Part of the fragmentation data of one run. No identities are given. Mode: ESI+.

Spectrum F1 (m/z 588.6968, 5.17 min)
m/e          Abundance
-------------------------
184.089      7.5
260.173      8.6
286.186      7.8
288.201      8.0
298.222      12.9
299.211      8.9
300.235      100.0
301.229      20.6
302.240      8.0
320.184      8.0
328.222      8.0
350.120      7.5
377.123      7.8
585.382      8.0

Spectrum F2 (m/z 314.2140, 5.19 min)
m/e          Abundance
-------------------------
146.059      11.9
159.069      31.5
162.057      12.9
172.076      14.7
174.057      7.5
175.065      33.6
176.064      8.1
184.074      19.3
185.087      5.9
188.072      18.2
198.094      9.4
212.106      5.5
214.114      5.7
314.212      100.0

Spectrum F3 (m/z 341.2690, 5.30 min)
m/e          Abundance
-------------------------
159.072      100.0
160.075      22.9
162.055      20.6
172.078      57.3
175.063      37.1
176.067      24.3
183.070      19.5
184.076      24.7
186.084      22.9
198.093      27.7
212.108      51.7
214.096      23.2
324.229      38.2
325.226      18.7

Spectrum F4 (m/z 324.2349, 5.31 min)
m/e          Abundance
-------------------------
159.070      33.6
160.077      7.1
168.080      2.6
172.076      41.6
173.083      6.6
183.064      4.4
184.076      19.4
185.083      24.2
186.092      4.2
198.091      33.7
199.096      9.5
200.103      3.5
254.157      3.1
324.233      100.0

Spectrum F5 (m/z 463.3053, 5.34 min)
m/e          Abundance
-------------------------
171.062      7.1
211.106      5.7
288.146      8.4
333.190      12.2
334.145      6.5
359.110      5.7
387.240      5.4
401.212      6.2
402.195      5.4
460.325      11.7
463.303      100.0

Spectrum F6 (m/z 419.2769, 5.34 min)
m/e          Abundance
-------------------------
107.064      6.4
155.963      7.2
177.100      9.4
188.964      9.1
202.109      7.8
210.097      11.0
215.144      9.1
234.952      8.0
268.112      5.6
293.003      9.4
307.017      11.0
363.168      5.9
391.189      7.0
419.274      100.0

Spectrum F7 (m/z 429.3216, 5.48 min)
m/e          Abundance
-------------------------
95.086       27.5
157.095      26.3
304.027      33.8
309.284      30.0
324.321      100.0
325.374      20.0
366.052      36.3
427.338      26.3

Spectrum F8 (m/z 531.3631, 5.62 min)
m/e          Abundance
-------------------------
95.082       15.6
125.097      8.8
135.117      17.8
153.128      100.0
161.130      21.1
163.148      45.2
171.142      20.7
179.141      15.2
181.158      57.7
182.162      9.9
188.071      8.6
189.148      11.9
199.171      24.0
512.333      8.4

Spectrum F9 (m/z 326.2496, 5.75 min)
m/e          Abundance
-------------------------
130.065      5.2
159.067      31.6
168.079      7.1
172.078      38.8
176.083      5.2
180.073      5.9
184.076      33.7
185.084      16.3
186.091      14.6
200.110      4.3
201.005      4.7
213.073      4.4
263.115      5.4
326.247      100.0

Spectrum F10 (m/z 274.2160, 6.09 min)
m/e          Abundance
-------------------------
144.052      5.8
146.056      5.8
149.115      5.8
175.061      13.0
176.058      7.3
191.064      5.3
230.154      6.8
244.152      7.3
258.183      29.5
259.192      42.7
261.979      5.8
268.175      7.0
272.203      29.3
274.213      100.0

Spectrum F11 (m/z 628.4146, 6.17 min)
m/e          Abundance
-------------------------
325.268      12.1
366.186      10.4
369.168      15.0
481.262      7.9
626.440      7.9
628.411      100.0

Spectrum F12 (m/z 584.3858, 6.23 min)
m/e          Abundance
-------------------------
161.132      6.0
184.090      5.6
239.163      11.2
258.146      5.2
313.096      5.2
313.220      6.0
358.181      6.3
385.220      18.3
413.239      8.5
437.315      22.1
439.240      6.3
527.364      5.4
564.370      5.2
584.387      100.0

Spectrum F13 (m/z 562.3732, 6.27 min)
m/e          Abundance
-------------------------
83.085       5.1
107.963      4.9
123.117      5.7
125.098      6.7
139.153      5.3
143.105      5.1
153.126      5.1
163.150      7.6
181.157      20.9
228.201      6.1
251.148      6.7
374.134      6.1
559.403      7.6
562.368      100.0

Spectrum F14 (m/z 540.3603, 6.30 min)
m/e          Abundance
-------------------------
117.096      4.5
123.117      7.1
159.067      5.8
178.128      5.8
258.155      5.6
286.173      6.0
322.287      4.5
340.338      5.4
537.579      6.2
540.354      100.0

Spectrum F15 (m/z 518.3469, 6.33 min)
m/e          Abundance
-------------------------
168.007      7.1
198.096      4.7
257.101      7.1
260.169      10.8
297.218      8.1
338.059      8.8
357.107      6.6
372.334      4.9
375.206      6.1
448.342      5.2
461.364      4.7
485.452      5.2
515.395      16.0
518.343      100.0

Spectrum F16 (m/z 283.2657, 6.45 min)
m/e          Abundance
-------------------------
95.092       9.8
146.056      12.3
159.075      14.5
175.061      27.4
177.168      8.5
186.058      100.0
188.070      39.1
189.078      10.7
192.061      11.0
198.091      8.2
200.070      8.5
202.085      15.8
216.108      10.4
238.128      12.0

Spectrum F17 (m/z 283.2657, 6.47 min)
m/e          Abundance
-------------------------
95.084       11.7
107.084      8.9
146.059      16.3
147.067      18.4
149.122      12.1
162.055      16.3
172.072      19.9
174.066      21.6
175.063      98.9
183.070      9.6
186.053      100.0
188.070      23.4
198.092      19.2
214.089      10.3

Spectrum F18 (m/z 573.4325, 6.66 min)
m/e          Abundance
-------------------------
188.080      6.7
199.102      5.5
220.137      5.7
261.174      7.1
268.174      6.9
270.177      8.9
274.146      7.7
284.188      5.7
286.177      14.6
288.196      21.3
289.207      6.1
312.193      6.3
334.168      6.7
573.431      100.0

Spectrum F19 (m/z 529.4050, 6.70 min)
m/e          Abundance
-------------------------
308.163      6.2
313.128      4.9
336.116      5.7
428.232      5.7
499.754      8.3
526.302      7.5
527.287      6.0
527.399      12.0
529.404      100.0

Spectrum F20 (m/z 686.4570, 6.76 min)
m/e          Abundance
-------------------------
135.107      5.7
177.117      9.0
286.191      13.0
288.200      5.0
377.196      4.7
398.319      6.8
407.363      5.4
445.418      7.1
507.278      5.4
529.760      4.7
538.273      6.1
560.292      6.4
623.493      5.2
686.451      100.0

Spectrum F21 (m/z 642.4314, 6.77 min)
m/e          Abundance
-------------------------
202.055      5.5
260.172      5.5
271.136      6.7
286.172      6.7
288.201      6.2
300.149      7.1
308.158      6.7
322.206      5.7
370.100      6.0
377.803      6.2
441.539      6.7
472.106      6.2
530.038      5.7
642.426      100.0

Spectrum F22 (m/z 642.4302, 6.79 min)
m/e          Abundance
-------------------------
81.058       8.2
89.062       8.9
116.056      6.6
144.075      10.9
188.106      9.8
238.049      5.5
244.165      5.7
260.166      10.5
288.200      8.2
377.201      7.7
393.221      5.9
397.212      9.1
551.380      5.9
642.422      100.0

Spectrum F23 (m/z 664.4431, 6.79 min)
m/e          Abundance
-------------------------
133.092      7.8
183.225      4.9
244.126      6.3
283.115      4.1
288.189      6.8
289.012      4.3
386.249      5.5
471.316      4.5
495.091      5.1
617.427      4.7
623.508      5.9
661.437      4.9
662.439      8.0
664.434      100.0

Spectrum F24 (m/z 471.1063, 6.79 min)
m/e          Abundance
-------------------------
116.055      30.0
172.117      100.0
173.121      9.0
174.112      10.3
272.197      7.4
288.038      7.9
311.296      58.0
312.295      13.8
328.318      26.0
368.358      37.6
369.351      14.7
370.363      10.5
468.449      21.0
469.450      10.5

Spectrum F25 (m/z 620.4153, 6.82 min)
m/e          Abundance
-------------------------
89.056       3.2
107.969      3.1
134.996      4.4
183.096      2.8
286.180      6.0
312.080      3.3
353.214      3.3
414.287      3.2
415.274      4.4
479.236      3.7
569.312      3.0
587.638      3.0
617.441      3.9
620.412      100.0

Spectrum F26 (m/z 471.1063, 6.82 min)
m/e          Abundance
-------------------------
90.039       6.3
116.053      15.2
118.049      9.5
128.145      7.6
172.116      100.0
173.119      13.0
208.077      14.9
286.043      7.9
311.293      18.0
328.323      9.0
368.350      56.4
369.356      17.4
468.428      17.2
469.445      8.7

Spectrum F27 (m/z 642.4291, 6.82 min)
m/e          Abundance
-------------------------
158.978      4.4
257.162      4.8
258.165      6.6
260.172      4.6
265.176      6.6
274.177      5.7
287.054      4.9
288.193      8.6
302.183      6.0
330.137      6.4
593.354      5.9
598.395      5.1
603.912      4.4
642.421      100.0

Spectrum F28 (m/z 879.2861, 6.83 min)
m/e          Abundance
-------------------------
116.053      6.2
172.115      32.1
173.119      2.8
286.035      6.5
471.103      100.0
472.107      25.2
473.100      43.7
474.101      11.1
475.095      2.9

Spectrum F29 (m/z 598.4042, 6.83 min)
m/e          Abundance
-------------------------
142.092      5.2
155.096      6.9
211.235      6.9
213.129      5.6
283.190      5.2
288.188      5.8
289.196      7.3
296.120      6.0
296.197      5.4
314.212      6.7
377.208      5.4
439.237      8.5
558.361      5.8
598.396      100.0

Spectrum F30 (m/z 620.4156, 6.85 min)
m/e          Abundance
-------------------------
89.056       4.6
144.075      3.2
177.108      3.0
282.140      3.5
286.180      3.4
309.193      4.0
313.095      2.7
333.178      3.3
339.068      2.8
342.067      2.6
485.255      4.4
527.414      3.0
614.531      3.9
620.410      100.0

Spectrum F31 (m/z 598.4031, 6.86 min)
m/e          Abundance
-------------------------
89.060       4.0
166.071      3.7
191.152      2.8
288.189      2.4
301.099      2.2
314.215      6.0
325.946      2.6
459.299      2.6
479.264      2.4
570.750      2.2
581.367      2.5
585.416      3.0
596.284      9.4
598.397      100.0

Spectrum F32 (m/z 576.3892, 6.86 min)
m/e          Abundance
-------------------------
166.088      4.0
170.087      3.5
240.959      4.8
261.174      3.8
288.206      5.2
289.201      3.5
299.254      3.6
313.095      3.5
366.063      4.0
537.320      3.8
558.376      3.8
573.434      4.1
574.491      3.8
576.385      100.0

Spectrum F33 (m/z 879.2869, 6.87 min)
m/e          Abundance
-------------------------
116.050      4.6
172.114      20.7
181.023      4.3
243.946      4.3
286.040      5.1
286.180      4.8
345.056      4.2
426.178      5.0
471.107      100.0
472.103      10.8
473.103      49.1
474.099      7.3
476.116      4.2
487.406      4.5

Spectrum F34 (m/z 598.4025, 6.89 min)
m/e          Abundance
-------------------------
85.101       1.8
135.003      1.4
175.062      1.6
178.119      1.8
280.911      1.3
287.163      1.8
296.220      1.4
425.232      1.6
497.734      1.6
564.373      1.4
590.951      1.4
596.288      5.0
596.590      1.4
598.400      100.0

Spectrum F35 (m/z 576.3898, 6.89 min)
m/e          Abundance
-------------------------
85.101       2.7
89.062       2.9
90.057       3.5
144.075      3.4
158.962      3.3
305.963      2.8
314.224      2.3
351.170      2.7
371.168      2.9
389.124      2.3
411.362      2.2
573.404      3.5
573.694      2.8
576.387      100.0

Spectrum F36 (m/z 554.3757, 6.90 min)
m/e          Abundance
-------------------------
133.077      2.8
173.077      4.4
286.170      3.5
329.721      2.9
333.202      2.8
356.217      4.4
467.271      3.1
483.097      3.5
515.379      3.3
530.332      3.8
551.399      3.5
551.639      6.3
552.384      6.0
554.372      100.0

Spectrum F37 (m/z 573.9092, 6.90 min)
m/e          Abundance
-------------------------
89.056       73.5
144.083      100.0
159.067      57.1
177.117      63.3
221.138      71.4
287.184      71.4
334.134      63.3
362.888      55.1
363.192      75.5
370.357      57.1
376.813      61.2
398.268      57.1
420.239      53.1
530.876      61.2

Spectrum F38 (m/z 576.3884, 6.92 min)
m/e          Abundance
-------------------------
116.022      2.8
177.109      2.6
240.970      3.1
248.126      2.0
310.743      2.1
315.186      2.1
347.180      2.1
390.131      3.2
419.221      2.1
488.478      2.1
525.296      2.0
544.251      2.1
574.439      1.8
576.385      100.0

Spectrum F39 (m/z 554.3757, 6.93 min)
m/e          Abundance
-------------------------
86.940       3.2
144.083      3.8
199.085      3.3
295.168      2.7
305.195      3.1
308.332      3.4
310.137      2.9
329.108      2.8
400.281      3.2
496.655      3.5
550.610      2.5
551.371      7.9
551.611      5.4
554.368      100.0

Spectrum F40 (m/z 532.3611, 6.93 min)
m/e          Abundance
-------------------------
181.118      5.2
274.137      5.8
329.227      8.4
333.179      4.2
532.357      100.0

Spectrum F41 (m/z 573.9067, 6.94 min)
m/e          Abundance
-------------------------
199.103      89.3
282.141      100.0
287.282      85.7
299.046      67.9
368.141      75.0
421.259      82.1
437.291      96.4
441.379      92.9
537.299      96.4
543.292      71.4
571.400      96.4

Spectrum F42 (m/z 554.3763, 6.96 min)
m/e          Abundance
-------------------------
91.936       2.9
188.981      2.5
270.182      2.5
286.029      2.5
289.153      2.6
297.163      3.0
302.217      2.2
363.252      2.2
419.206      2.4
521.357      2.2
550.625      3.4
551.372      4.4
551.625      14.9
554.369      100.0

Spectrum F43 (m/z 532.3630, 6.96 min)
m/e          Abundance
-------------------------
85.101       3.7
144.075      4.1
247.093      3.6
271.147      3.1
288.027      3.1
377.147      3.2
382.164      3.6
397.873      3.6
413.147      4.8
489.421      3.2
512.734      4.8
525.282      3.4
529.405      4.9
532.358      100.0

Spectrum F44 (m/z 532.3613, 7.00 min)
m/e          Abundance
-------------------------
143.019      88.4
157.079      53.5
158.055      55.8
175.078      74.4
244.075      95.3
251.126      76.8
264.273      67.4
329.245      100.0
345.127      62.8
401.389      48.8
428.311      67.4
490.294      62.8
495.147      60.5
530.374      72.1

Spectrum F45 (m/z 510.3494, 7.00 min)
m/e          Abundance
-------------------------
175.069      7.9
187.102      6.9
237.105      7.4
286.018      6.9
286.179      6.2
311.281      7.4
360.378      6.5
363.154      6.2
462.295      7.2
471.250      9.3
507.370      8.3
508.196      6.5
508.385      7.2
510.346      100.0

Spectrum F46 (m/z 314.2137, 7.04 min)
m/e          Abundance
-------------------------
119.091      8.3
146.063      14.4
175.061      42.2
176.075      8.6
184.072      14.7
186.055      8.6
188.079      17.8
189.078      11.4
212.107      10.3
226.088      8.3
230.122      9.4
286.213      8.3
312.201      13.1
314.217      100.0

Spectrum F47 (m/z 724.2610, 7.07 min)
m/e          Abundance
-------------------------
279.114      7.0
359.046      9.3
399.077      5.6
415.120      10.6
627.185      5.0
667.213      14.2
668.223      7.3
669.209      6.2
683.240      100.0
684.243      38.5
685.234      55.5
685.441      80.1
686.230      8.5
686.440      29.2

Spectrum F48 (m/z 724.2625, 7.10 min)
m/e          Abundance
-------------------------
415.107      5.1
417.119      4.1
433.124      4.3
612.152      4.0
627.181      5.1
667.205      10.8
669.197      4.0
683.237      73.4
684.237      26.2
685.234      42.4
685.440      100.0
686.242      15.3
686.444      35.1
687.453      4.9

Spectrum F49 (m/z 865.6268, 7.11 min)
m/e          Abundance
-------------------------
200.104      10.2
202.083      10.2
202.183      14.3
205.103      16.4
246.154      8.6
393.313      13.9
407.354      10.7
413.280      21.3
420.216      13.9
434.366      15.6
471.113      11.1
473.336      8.6
545.459      11.5
865.630      100.0

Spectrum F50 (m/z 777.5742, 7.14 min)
m/e          Abundance
-------------------------
116.111      2.5
260.165      8.2
261.162      3.5
287.195      2.3
288.193      3.0
298.209      4.1
298.319      2.3
444.800      3.5
489.309      3.3
539.384      4.1
552.325      3.4
777.569      100.0

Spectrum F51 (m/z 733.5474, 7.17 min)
m/e          Abundance
-------------------------
89.044       2.0
216.934      2.7
227.201      2.6
399.261      3.3
605.921      2.6
687.411      2.1
700.508      2.3
731.522      2.0
733.544      100.0

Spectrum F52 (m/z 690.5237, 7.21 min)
m/e          Abundance
-------------------------
260.166      6.6
314.201      6.6
505.886      5.3
537.386      5.3
684.968      2.7
685.439      10.7
686.113      3.1
686.440      44.2
687.065      2.5
687.438      100.0
688.439      28.4
688.739      2.9
688.977      4.5
690.517      48.5

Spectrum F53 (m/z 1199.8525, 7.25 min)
m/e          Abundance
-------------------------
537.393      100.0
538.395      37.6
539.391      8.6
685.433      18.2
686.435      6.7

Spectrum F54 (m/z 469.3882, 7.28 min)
m/e          Abundance
-------------------------
71.084       5.3
102.091      6.0
116.047      7.1
172.118      23.7
246.152      4.9
286.038      13.5
311.309      8.0
368.353      26.2
369.376      4.4
466.348      6.0
467.348      5.3
469.385      100.0

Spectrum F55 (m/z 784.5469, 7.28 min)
m/e          Abundance
-------------------------
122.098      100.0
123.094      11.3
124.090      11.3
244.126      5.5
251.036      4.1
439.198      4.9
450.261      5.6
496.277      4.1
505.299      3.6
551.326      6.2
607.348      3.6
663.454      5.6
781.453      4.5

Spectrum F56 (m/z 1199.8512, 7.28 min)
m/e          Abundance
-------------------------
537.394      100.0
538.398      25.9
539.394      8.3
685.432      17.0
686.435      6.1
687.438      2.1

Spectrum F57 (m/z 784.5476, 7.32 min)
m/e          Abundance
-------------------------
118.113      8.3
122.097      100.0
123.097      11.4
124.089      18.0
226.951      5.1
257.981      6.6
260.186      5.1
382.326      4.9
451.316      5.7
495.263      10.4
496.255      5.7
579.371      4.4
607.390      8.5
663.473      5.9

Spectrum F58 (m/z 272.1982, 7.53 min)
m/e          Abundance
-------------------------
130.061      11.3
140.116      11.3
159.073      42.1
172.072      28.9
173.084      10.9
174.050      18.0
175.060      24.1
184.075      24.8
185.079      15.4
186.058      31.8
187.058      11.3
203.970      12.9
270.178      27.3
272.195      100.0

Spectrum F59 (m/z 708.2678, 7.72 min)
m/e          Abundance
-------------------------
279.115      4.9
317.035      6.0
319.030      4.9
333.052      7.9
383.084      8.4
433.117      7.4
651.206      20.6
653.203      5.6
667.236      100.0
668.238      40.8
668.745      4.5
669.234      42.9
670.234      13.7
685.248      6.4

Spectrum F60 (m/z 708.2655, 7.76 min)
m/e          Abundance
-------------------------
317.038      10.6
319.032      8.2
335.041      15.6
383.091      16.4
433.119      19.2
611.165      10.4
651.204      23.5
652.196      11.0
667.236      100.0
668.242      40.0
669.230      51.9
670.227      22.2
671.216      10.2
685.249      13.6

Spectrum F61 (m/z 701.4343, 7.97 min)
m/e          Abundance
-------------------------
204.136      7.2
226.957      22.4
294.939      6.0
362.914      10.3
363.036      5.7
445.340      6.9
610.356      7.2
698.522      5.5
699.415      5.7
699.533      6.3
701.431      100.0

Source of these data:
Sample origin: Pseudomonas aeruginosa
Acquired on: microTOF LC
Extract: ethyl acetate/methanol
Genotype: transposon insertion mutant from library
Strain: PA14
Study: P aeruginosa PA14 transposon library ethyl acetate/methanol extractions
